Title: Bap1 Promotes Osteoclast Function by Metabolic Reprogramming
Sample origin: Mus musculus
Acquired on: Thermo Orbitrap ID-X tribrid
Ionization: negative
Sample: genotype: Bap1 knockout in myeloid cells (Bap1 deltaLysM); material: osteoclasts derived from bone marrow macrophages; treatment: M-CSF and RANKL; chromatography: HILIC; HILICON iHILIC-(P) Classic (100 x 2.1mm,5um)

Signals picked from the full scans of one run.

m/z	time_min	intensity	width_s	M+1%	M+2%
219.176	8.18	1.8e3	14	-	-
353.004	8.21	1.4e4	9	-	-
86.975	8.21	9.1e3	7	-	-
98.967	8.21	7.1e3	241	-	-
68.018	8.21	3.9e3	5	-	-
130.041	8.21	2.9e3	87	-	-
118.030	8.21	2.2e3	15	-	-
98.025	8.24	2.8e4	22	-	-
123.902	8.24	2.5e4	9	-	-
74.025	8.24	2.2e4	11	-	-
787.114	8.24	1.1e4	5	-	-
610.115	8.24	6.9e3	5	-	-
175.998	8.24	5.5e3	7	-	-
304.553	8.24	5.1e3	7	-	-
176.527	8.24	4.9e3	7	-	-
135.945	8.24	1.6e3	13	-	-
168.050	8.24	1.4e3	26	-	-
135.051	8.24	1.3e3	15	-	-
189.041	8.27	2.0e3	22	-	-
457.048	8.27	1.6e3	15	-	-
478.043	8.27	1.4e3	9	-	-
191.014	8.30	6.2e3	11	-	-
639.143	8.33	1.2e4	9	35	14
826.079	8.33	6.9e3	13	-	-
319.066	8.33	6.7e3	9	-	-
826.247	8.33	3.8e3	9	79	-
388.964	8.33	1.9e3	9	-	-
582.121	8.33	1.8e3	9	-	-
708.068	8.33	1.7e3	11	-	-
87.009	8.36	2.8e4	17	-	-
123.902	8.36	2.1e4	20	-	-
91.030	8.36	1.4e4	13	-	-
121.041	8.36	1.3e4	17	-	-
129.019	8.36	1.3e4	11	-	-
212.989	8.36	1.1e4	9	-	-
126.989	8.36	1.0e4	9	-	-
147.030	8.36	9.9e3	15	-	-
217.016	8.36	8.4e3	11	-	-
294.994	8.36	8.4e3	17	-	-
95.006	8.36	5.8e3	9	-	-
168.999	8.36	5.7e3	9	-	-
213.002	8.36	4.5e3	9	-	-
366.983	8.36	4.0e3	11	-	-
231.000	8.36	3.0e3	13	-	-
156.942	8.36	2.8e3	13	-	-
604.064	8.36	2.7e3	9	-	-
93.019	8.36	2.6e3	9	-	-
216.020	8.36	2.4e3	9	-	-
273.011	8.36	1.9e3	7	-	-
83.025	8.39	2.1e4	9	-	-
191.016	8.39	1.9e4	9	-	-
78.959	8.39	1.6e4	15	-	-
191.025	8.39	1.3e4	17	-	-
573.114	8.39	7.1e3	11	-	-
604.073	8.39	4.6e3	7	-	-
74.994	8.39	2.5e3	38	-	-
573.121	8.42	1.3e4	7	17	-
85.030	8.42	9.3e3	11	-	-
504.928	8.42	6.7e3	13	-	-
443.018	8.42	4.3e3	11	-	-
617.985	8.42	4.1e3	7	-	-
483.962	8.42	4.0e3	13	50	-
191.028	8.42	3.0e3	13	-	-
286.056	8.42	2.7e3	7	-	-
293.998	8.42	2.5e3	13	-	-
175.025	8.42	1.4e3	15	-	-
86.975	8.45	1.6e4	34	-	-
504.934	8.45	7.7e3	13	-	-
251.962	8.45	5.1e3	9	-	-
240.977	8.45	4.6e3	9	-	-
94.990	8.45	3.8e3	70	-	-
363.034	8.45	3.1e3	9	-	-
564.955	8.45	2.3e3	7	-	-
160.893	8.45	2.0e3	15	-	-
621.042	8.45	1.7e3	7	-	-
156.895	8.45	1.6e3	28	-	-
196.939	8.49	2.6e4	20	-	-
78.959	8.49	1.9e4	11	-	-
130.087	8.49	1.7e4	6	-	-
100.986	8.49	1.4e4	26	-	-
156.949	8.49	6.0e3	15	-	-
477.052	8.49	3.7e3	9	-	-
162.893	8.49	3.5e3	11	-	-
402.997	8.49	3.1e3	11	-	-
304.061	8.49	2.7e3	11	-	-
305.070	8.49	2.5e3	15	-	-
286.024	8.49	2.0e3	15	-	-
94.013	8.49	1.8e3	22	-	-
159.894	8.49	1.8e3	11	-	-
199.956	8.49	1.5e3	21	-	-
116.929	8.52	2.0e4	28	-	-
156.950	8.52	4.9e3	47	-	-
138.935	8.52	4.7e3	122	-	-
157.949	8.52	4.5e3	86	-	-
477.048	8.52	2.9e3	11	-	-
622.060	8.52	2.6e3	11	96	-
96.971	8.52	1.3e3	26	-	-
535.086	8.55	2.4e4	9	-	-
93.001	8.55	1.4e4	17	-	-
535.589	8.55	7.1e3	8	-	-
535.584	8.55	6.7e3	9	-	-
653.091	8.55	2.8e3	11	-	-
106.965	8.55	1.4e3	47	-	-
130.087	8.58	1.8e4	11	-	-
316.035	8.58	7.4e3	11	-	-
356.387	8.58	5.5e3	8	-	-
161.009	8.58	2.3e3	9	-	-
351.311	8.58	1.5e3	34	-	-
141.056	8.58	1.3e3	23	-	-
258.182	8.61	6.4e3	13	-	-
158.950	8.61	4.5e3	124	-	-
654.153	8.61	2.6e3	9	-	-
205.035	8.61	2.5e3	8	-	-
91.030	8.64	1.6e4	86	-	-
148.052	8.64	1.7e3	55	-	-
110.985	8.64	1.6e3	59	-	-
155.083	8.64	1.3e3	36	-	-
209.030	8.64	1.3e3	69	-	-
196.939	8.67	3.8e4	11	-	-
214.937	8.67	1.2e4	115	-	-
176.961	8.67	7.5e3	128	-	-
526.883	8.67	5.7e3	36	-	-
392.877	8.67	4.2e3	21	-	-
256.947	8.67	4.0e3	53	-	-
274.882	8.67	3.9e3	21	-	-
481.978	8.71	2.3e4	10	-	-
134.047	8.71	1.8e4	23	6	-
130.087	8.71	1.7e4	11	-	-
78.959	8.71	1.5e4	13	-	-
96.977	8.71	6.3e3	27	-	-
526.887	8.71	6.0e3	46	-	-
272.934	8.71	4.0e3	23	-	-
173.495	8.71	4.0e3	11	-	-
272.925	8.71	2.0e3	53	-	-
281.480	8.71	2.0e3	8	-	-
134.895	8.74	2.4e3	10	-	-
503.948	8.74	2.1e3	10	-	-
216.934	8.74	1.7e3	80	-	-
621.576	8.74	1.5e3	8	-	-
416.866	8.74	1.5e3	40	-	-
112.986	8.77	4.2e4	17	-	-
128.035	8.77	4.0e4	105	-	-
196.939	8.77	3.6e4	8	-	-
93.001	8.77	1.7e4	17	-	-
338.989	8.77	1.4e4	13	-	-
126.905	8.77	9.7e3	17	-	-
91.040	8.77	9.6e3	11	-	-
97.041	8.77	7.2e3	36	-	-
476.558	8.77	2.8e3	8	-	-
570.849	8.77	2.5e3	40	-	-
103.999	8.77	2.2e3	153	-	-
414.858	8.77	2.2e3	21	-	-
120.067	8.77	1.9e3	113	-	-
374.866	8.77	1.5e3	29	-	-
314.890	8.77	1.4e3	21	-	-
173.118	8.77	1.3e3	31	-	-
123.902	8.80	2.2e4	25	-	-
134.047	8.80	1.5e4	11	-	-
95.980	8.80	9.5e3	13	-	-
114.936	8.80	6.2e3	61	-	-
497.052	8.80	4.9e3	8	-	-
572.809	8.80	1.3e3	29	-	-
642.070	8.83	3.4e3	11	-	-
98.956	8.83	1.3e3	59	-	-
86.975	8.87	1.2e4	19	-	-
173.009	8.87	4.2e3	8	-	-
382.055	8.87	2.1e3	15	-	-
594.796	8.87	1.4e3	19	-	-
325.035	8.90	3.1e3	11	-	-
621.083	8.90	2.2e3	8	-	-
161.036	8.90	1.3e3	46	-	-
123.902	8.93	1.8e4	11	-	-
121.041	8.93	1.6e4	19	-	-
353.029	8.93	5.1e3	13	-	-
527.079	8.93	3.9e3	11	-	-
527.074	8.93	3.1e3	11	-	-
99.020	8.96	2.2e4	25	-	-
78.959	8.96	9.3e3	10	-	-
93.019	8.96	4.0e3	46	-	-
601.011	8.96	3.6e3	10	-	-
641.579	8.96	1.9e3	11	-	-
215.938	8.96	1.5e3	101	-	-
108.020	8.96	1.3e3	190	-	-
352.045	8.99	9.4e3	11	-	-
200.953	8.99	7.2e3	180	-	-
289.010	8.99	5.3e3	10	-	-
402.995	8.99	2.3e3	10	-	-
218.031	8.99	2.0e3	10	-	-
174.965	8.99	1.3e3	48	-	-
372.903	9.02	1.3e4	55	-	-
219.992	9.02	7.5e3	13	-	-
308.056	9.02	3.5e3	11	-	-
147.030	9.02	3.5e3	33	-	-
358.906	9.02	2.5e3	105	-	-
496.561	9.02	1.7e3	8	-	-
158.061	9.02	1.3e3	34	-	-
116.928	9.06	1.8e4	31	-	-
101.025	9.06	1.3e4	15	-	-
497.065	9.06	5.6e3	11	-	-
326.845	9.06	5.4e3	15	-	-
256.902	9.06	2.1e3	23	-	-
398.076	9.06	1.8e3	10	-	-
326.347	9.06	1.5e3	44	-	-
196.939	9.09	3.7e4	17	-	-
78.959	9.09	1.1e4	10	-	-
96.977	9.09	6.3e3	17	-	-
457.603	9.09	4.8e3	10	52	-
156.950	9.09	4.0e3	52	-	-
916.216	9.09	3.8e3	10	-	-
398.051	9.09	2.3e3	10	-	-
308.099	9.09	1.9e3	15	-	-
296.882	9.09	1.9e3	25	-	-
325.848	9.09	1.5e3	27	-	-
305.069	9.09	1.5e3	15	-	-
112.986	9.12	4.6e4	50	-	-
521.985	9.12	1.9e4	10	-	-
121.041	9.12	1.9e4	15	-	-
88.004	9.12	9.9e3	13	-	-
126.905	9.12	9.2e3	12	-	-
543.954	9.12	5.2e3	10	15	-
392.877	9.12	3.5e3	23	-	-
170.997	9.12	3.1e3	107	-	-
271.473	9.12	2.0e3	10	-	-
316.860	9.12	1.5e3	15	-	-
305.875	9.12	1.4e3	15	-	-
83.025	9.15	3.0e4	80	-	-
548.868	9.15	5.5e3	86	-	-
255.230	9.15	4.3e3	46	-	-
426.022	9.15	1.5e3	17	-	-
158.036	9.15	1.3e3	78	-	-
376.100	9.15	1.3e3	10	-	-
124.007	9.18	5.3e3	25	-	-
327.346	9.18	2.3e3	29	-	-
610.059	9.18	1.5e3	10	-	-
114.933	9.22	2.7e3	12	-	-
196.939	9.25	3.9e4	10	-	-
112.937	9.25	3.2e4	11	-	-
93.001	9.25	1.8e4	27	-	-
338.989	9.25	1.2e4	10	-	-
78.959	9.25	1.1e4	13	-	-
168.991	9.25	3.1e3	10	-	-
201.136	9.25	2.4e3	11	-	-
611.147	9.25	2.2e3	11	-	-
404.094	9.25	1.9e3	10	-	-
204.015	9.25	1.7e3	8	-	-
228.205	9.25	1.4e3	107	-	-
96.960	9.28	2.6e4	73	-	-
115.051	9.28	8.9e3	29	-	-
199.957	9.28	2.4e3	94	-	-
207.015	9.28	1.8e3	29	-	-
612.758	9.28	1.8e3	23	-	-
661.582	9.28	1.5e3	11	-	-
160.040	9.28	1.4e3	107	-	-
158.046	9.28	1.3e3	15	-	-
174.988	9.31	1.0e4	10	-	-
126.905	9.34	9.8e3	13	-	-
173.495	9.38	4.2e3	19	-	-
209.009	9.38	1.9e3	11	-	-
133.052	9.38	1.4e3	23	-	-
123.902	9.41	1.7e4	42	-	-
330.911	9.41	3.4e3	73	-	-
630.065	9.41	2.7e3	11	-	-
594.796	9.44	1.4e3	29	-	-
99.020	9.47	2.2e4	21	-	-
93.019	9.47	3.9e3	27	-	-
236.920	9.47	1.7e3	15	-	-
234.924	9.50	4.5e4	61	-	-
196.939	9.50	4.5e4	35	-	-
130.087	9.50	2.0e4	57	-	-
82.041	9.50	9.5e3	115	-	-
252.934	9.50	7.1e3	107	-	-
526.885	9.50	5.8e3	50	-	-
392.877	9.50	4.3e3	58	-	-
312.901	9.50	3.9e3	81	-	-
570.848	9.50	2.8e3	44	-	-
294.890	9.50	2.7e3	50	-	-
326.846	9.50	2.5e3	23	-	-
372.890	9.50	2.2e3	61	-	-
149.047	9.50	2.1e3	161	-	-
356.908	9.50	1.8e3	21	-	-
572.812	9.50	1.8e3	50	-	-
169.087	9.50	1.8e3	172	-	-
116.035	9.54	1.6e4	72	5	-
87.009	9.54	1.5e4	12	-	-
235.923	9.54	2.7e3	104	-	-
294.915	9.54	1.7e3	79	-	-
94.979	9.54	1.5e3	19	-	-
280.921	9.54	1.4e3	33	-	-
194.906	9.60	2.3e4	31	-	-
548.867	9.60	5.6e3	82	-	-
195.906	9.60	2.9e3	29	-	-
317.860	9.60	2.8e3	17	-	-
328.340	9.60	1.8e3	27	-	-
177.067	9.60	1.5e3	106	-	-
357.910	9.60	1.3e3	15	-	-
93.009	9.63	3.6e4	50	-	-
116.928	9.63	2.4e4	19	-	-
99.926	9.63	3.7e3	149	-	-
237.908	9.63	2.0e3	10	-	-
270.926	9.63	1.6e3	19	-	-
123.902	9.66	1.7e4	6	-	-
174.961	9.66	1.1e4	15	-	-
94.982	9.66	8.3e3	8	-	-
156.950	9.66	8.0e3	19	-	-
91.023	9.66	5.7e3	12	-	-
156.951	9.66	3.6e3	42	-	-
117.929	9.66	2.4e3	59	-	-
156.952	9.66	1.9e3	19	-	-
74.026	9.66	1.4e3	40	-	-
101.024	9.70	1.4e4	23	-	-
320.062	9.70	1.9e3	15	-	-
416.867	9.70	1.9e3	12	-	-
98.956	9.70	1.3e3	13	-	-
130.087	9.73	2.0e4	8	-	-
329.029	9.73	2.1e3	15	-	-
241.003	9.73	1.7e3	19	-	-
131.083	9.73	1.6e3	13	-	-
358.838	9.79	1.8e3	29	-	-
72.993	9.79	1.6e3	155	-	-
196.976	9.82	4.1e3	12	-	-
141.021	9.82	3.7e3	117	-	-
230.914	9.82	2.4e3	19	-	-
132.982	9.82	1.8e3	21	-	-
88.040	9.86	2.8e4	128	-	-
123.902	9.86	1.9e4	27	-	-
172.958	9.86	4.4e3	67	-	-
93.019	9.86	4.2e3	15	-	-
336.845	9.86	2.2e3	37	-	-
326.866	9.86	1.4e3	38	-	-
161.036	9.86	1.4e3	65	-	-
121.041	9.89	1.7e4	35	-	-
91.030	9.89	1.6e4	33	-	-
144.975	9.89	1.2e4	111	-	-
91.040	9.89	1.1e4	100	-	-
90.971	9.89	9.0e3	21	-	-
78.959	9.89	7.4e3	25	-	-
327.840	9.89	5.2e3	42	-	-
255.230	9.89	3.9e3	27	-	-
93.035	9.89	3.8e3	291	-	-
317.861	9.89	3.0e3	17	-	-
178.915	9.89	1.8e3	33	-	-
83.025	9.92	3.1e4	17	-	-
101.024	9.92	1.4e4	50	6	-
88.004	9.92	1.1e4	17	-	-
159.114	9.92	1.6e3	13	-	-
327.341	9.92	1.5e3	33	-	-
94.979	9.92	1.4e3	15	-	-
130.041	9.95	2.7e3	92	-	-
110.036	9.95	2.2e3	134	-	-
132.057	9.95	2.1e3	156	-	-
96.960	9.98	1.7e4	23	-	-
90.010	9.98	6.9e3	279	-	-
256.906	9.98	3.4e3	25	-	-
196.939	10.02	4.4e4	21	-	-
173.497	10.02	4.2e3	33	-	-
570.848	10.02	3.5e3	35	-	-
139.051	10.02	2.9e3	223	-	-
505.980	10.02	2.2e3	10	-	-
592.830	10.02	2.0e3	17	-	-
572.813	10.02	1.7e3	35	-	-
188.939	10.02	1.5e3	19	-	-
226.987	10.02	1.4e3	10	-	-
116.928	10.05	1.6e4	25	-	-
135.050	10.05	1.4e3	90	-	-
67.030	10.05	1.3e3	98	-	-
130.087	10.08	2.1e4	48	-	-
96.970	10.08	1.9e4	12	-	-
99.020	10.08	1.9e4	13	-	-
156.041	10.08	2.1e3	108	-	-
133.052	10.08	1.9e3	44	-	-
213.113	10.08	1.3e3	146	-	-
570.850	10.11	3.1e3	19	-	-
109.029	10.11	1.5e3	159	-	-
158.061	10.11	1.3e3	46	-	-
96.977	10.15	6.6e3	106	-	-
236.931	10.15	2.2e3	44	-	-
99.020	10.18	2.4e4	12	-	-
235.954	10.18	6.2e3	12	-	-
93.019	10.18	4.2e3	21	-	-
147.030	10.18	3.5e3	17	-	-
196.867	10.18	1.8e3	42	-	-
572.814	10.18	1.4e3	10	-	-
243.124	10.18	1.4e3	138	-	-
285.271	10.18	1.4e3	12	-	-
494.844	10.18	1.3e3	17	-	-
95.980	10.21	9.6e3	29	-	-
126.905	10.21	8.8e3	10	-	-
105.936	10.21	7.6e3	123	-	-
158.925	10.21	6.0e3	8	-	-
123.902	10.24	1.8e4	12	-	-
86.975	10.24	7.4e3	50	-	-
173.496	10.24	4.3e3	31	-	-
218.898	10.24	2.3e3	13	-	-
133.052	10.24	1.9e3	60	-	-
323.146	10.27	1.1e4	15	14	-
142.051	10.27	7.4e3	189	-	-
458.820	10.27	4.0e3	13	-	-
238.900	10.27	3.7e3	10	-	-
282.856	10.27	3.6e3	13	-	-
612.798	10.27	2.1e3	8	-	-
